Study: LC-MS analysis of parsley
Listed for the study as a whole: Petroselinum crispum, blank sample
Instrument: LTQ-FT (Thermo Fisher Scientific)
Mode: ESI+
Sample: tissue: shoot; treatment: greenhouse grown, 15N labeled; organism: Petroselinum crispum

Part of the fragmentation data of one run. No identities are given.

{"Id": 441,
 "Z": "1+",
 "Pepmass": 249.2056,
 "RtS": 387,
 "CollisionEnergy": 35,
 "mz_array": [230.964, 220.968, 207.984, 203.076, 174.936, 172.930, 116.870, 115.014, 100.977],
 "intensity_array": [179, 22, 26, 47, 95, 1000, 100, 290, 77]}

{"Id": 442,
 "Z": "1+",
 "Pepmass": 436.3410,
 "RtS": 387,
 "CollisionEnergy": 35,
 "mz_array": [391.084, 390.389, 278.955, 148.995],
 "intensity_array": [1000, 221, 42, 52]}

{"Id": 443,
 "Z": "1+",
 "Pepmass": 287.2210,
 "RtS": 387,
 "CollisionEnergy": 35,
 "mz_array": [269.200, 268.275, 259.087, 246.000, 241.073, 227.280, 225.109, 203.082, 201.085, 174.993],
 "intensity_array": [1000, 806, 167, 268, 267, 177, 157, 974, 191, 228]}

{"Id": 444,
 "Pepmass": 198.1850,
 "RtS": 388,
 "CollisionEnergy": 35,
 "mz_array": [121.092, 111.071, 106.972, 100.030, 96.970, 94.932, 92.980, 83.042, 80.989, 68.991],
 "intensity_array": [480, 420, 572, 302, 888, 437, 400, 1000, 411, 530]}

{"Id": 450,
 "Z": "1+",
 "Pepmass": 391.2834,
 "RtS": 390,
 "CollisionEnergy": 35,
 "mz_array": [374.277, 350.944, 302.844, 279.965, 279.137, 259.774, 168.157, 166.925, 150.043, 148.981],
 "intensity_array": [89, 91, 32, 307, 209, 62, 84, 158, 541, 1000]}

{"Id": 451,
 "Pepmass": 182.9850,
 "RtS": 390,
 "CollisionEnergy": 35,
 "mz_array": [164.937, 146.997, 141.979, 123.015],
 "intensity_array": [210, 104, 1000, 25]}

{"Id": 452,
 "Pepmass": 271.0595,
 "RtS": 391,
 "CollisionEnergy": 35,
 "mz_array": [253.041, 252.316, 243.208, 229.964, 229.029, 224.940, 203.080, 192.922, 153.051, 119.070],
 "intensity_array": [383, 77, 95, 58, 91, 101, 1000, 41, 154, 44]}

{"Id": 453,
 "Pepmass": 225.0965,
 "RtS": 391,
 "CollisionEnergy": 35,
 "mz_array": [208.998, 207.065, 197.178, 189.040, 183.906, 183.068, 181.074, 179.103, 146.985, 104.944],
 "intensity_array": [116, 1000, 199, 93, 620, 180, 100, 162, 168, 139]}

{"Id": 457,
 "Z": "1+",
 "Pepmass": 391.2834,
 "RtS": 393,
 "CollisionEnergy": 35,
 "mz_array": [374.966, 373.938, 350.971, 279.926, 278.758, 261.268, 167.906, 166.911, 149.972, 149.012],
 "intensity_array": [70, 52, 55, 405, 210, 149, 57, 217, 758, 1000]}

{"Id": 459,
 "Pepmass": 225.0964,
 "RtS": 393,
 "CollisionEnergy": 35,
 "mz_array": [208.892, 208.112, 207.023, 189.136, 183.961, 183.118, 179.068, 164.984, 104.998, 100.068],
 "intensity_array": [197, 232, 1000, 120, 982, 273, 259, 134, 133, 96]}

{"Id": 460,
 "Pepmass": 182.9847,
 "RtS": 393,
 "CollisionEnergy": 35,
 "mz_array": [165.042, 147.053, 141.914, 129.019],
 "intensity_array": [197, 109, 1000, 23]}

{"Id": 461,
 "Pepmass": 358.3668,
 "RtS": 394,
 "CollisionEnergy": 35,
 "mz_array": [341.380, 340.422, 296.334, 286.291, 105.921],
 "intensity_array": [48, 1000, 20, 35, 30]}

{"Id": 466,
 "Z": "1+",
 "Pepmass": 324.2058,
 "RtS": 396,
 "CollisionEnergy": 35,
 "mz_array": [268.175, 212.050],
 "intensity_array": [1000, 34]}

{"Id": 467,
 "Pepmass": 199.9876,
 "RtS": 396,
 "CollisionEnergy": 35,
 "mz_array": [182.065, 158.894],
 "intensity_array": [33, 1000]}

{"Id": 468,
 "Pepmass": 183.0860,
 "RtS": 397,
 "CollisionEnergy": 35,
 "mz_array": [164.997, 147.014, 141.883, 128.977, 123.070],
 "intensity_array": [258, 130, 1000, 25, 21]}

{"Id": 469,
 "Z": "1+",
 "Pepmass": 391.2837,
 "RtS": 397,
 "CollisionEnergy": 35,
 "mz_array": [374.739, 350.890, 279.985, 278.918, 270.317, 261.271, 168.009, 167.049, 149.990, 148.894],
 "intensity_array": [44, 38, 342, 91, 33, 103, 125, 128, 456, 1000]}

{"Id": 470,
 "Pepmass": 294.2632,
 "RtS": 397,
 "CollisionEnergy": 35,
 "mz_array": [276.026, 253.039, 249.045],
 "intensity_array": [55, 33, 1000]}

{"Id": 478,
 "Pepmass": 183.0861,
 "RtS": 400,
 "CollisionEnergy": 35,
 "mz_array": [164.949, 147.008, 141.874, 129.020],
 "intensity_array": [253, 140, 1000, 30]}

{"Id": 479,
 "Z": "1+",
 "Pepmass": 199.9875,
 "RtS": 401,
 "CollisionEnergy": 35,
 "mz_array": [158.884],
 "intensity_array": [1000]}

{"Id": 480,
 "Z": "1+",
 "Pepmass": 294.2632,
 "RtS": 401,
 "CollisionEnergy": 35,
 "mz_array": [277.112, 276.031, 253.100, 249.068, 173.082],
 "intensity_array": [21, 42, 35, 1000, 21]}

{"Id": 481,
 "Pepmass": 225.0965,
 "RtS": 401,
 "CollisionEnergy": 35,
 "mz_array": [209.058, 208.161, 206.963, 196.793, 189.157, 183.907, 182.853, 178.991, 147.011, 104.936],
 "intensity_array": [205, 222, 1000, 144, 126, 655, 118, 316, 140, 133]}

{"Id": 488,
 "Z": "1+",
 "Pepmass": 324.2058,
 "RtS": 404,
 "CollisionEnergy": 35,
 "mz_array": [279.118, 268.114, 212.072],
 "intensity_array": [21, 1000, 30]}

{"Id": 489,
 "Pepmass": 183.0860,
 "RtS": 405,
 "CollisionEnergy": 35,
 "mz_array": [164.966, 147.072, 141.852, 129.032, 123.039],
 "intensity_array": [249, 129, 1000, 26, 21]}

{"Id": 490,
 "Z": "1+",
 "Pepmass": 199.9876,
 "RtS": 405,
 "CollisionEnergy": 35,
 "mz_array": [182.102, 158.933],
 "intensity_array": [30, 1000]}

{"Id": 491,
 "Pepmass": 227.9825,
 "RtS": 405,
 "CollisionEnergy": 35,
 "mz_array": [211.093, 210.015, 208.995, 186.815],
 "intensity_array": [23, 41, 42, 1000]}

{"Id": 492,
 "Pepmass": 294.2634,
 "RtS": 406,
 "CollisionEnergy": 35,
 "mz_array": [275.984, 252.895, 249.000],
 "intensity_array": [32, 42, 1000]}

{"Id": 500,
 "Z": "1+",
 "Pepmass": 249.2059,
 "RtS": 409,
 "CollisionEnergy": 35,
 "mz_array": [231.022, 221.014, 208.051, 203.022, 174.843, 172.926, 132.880, 116.917, 114.888, 101.022],
 "intensity_array": [183, 25, 23, 37, 72, 1000, 30, 105, 282, 39]}

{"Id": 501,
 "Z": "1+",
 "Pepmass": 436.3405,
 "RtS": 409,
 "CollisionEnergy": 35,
 "mz_array": [417.761, 390.946],
 "intensity_array": [23, 1000]}

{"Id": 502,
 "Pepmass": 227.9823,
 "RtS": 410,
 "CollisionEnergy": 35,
 "mz_array": [210.182, 208.941, 193.162, 186.920],
 "intensity_array": [54, 34, 23, 1000]}

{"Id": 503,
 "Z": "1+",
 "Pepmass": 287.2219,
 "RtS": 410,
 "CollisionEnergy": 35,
 "mz_array": [269.165, 259.175, 246.057, 244.768, 241.194, 230.962, 227.198, 224.984, 223.002, 203.086],
 "intensity_array": [576, 158, 84, 99, 106, 92, 97, 335, 194, 1000]}
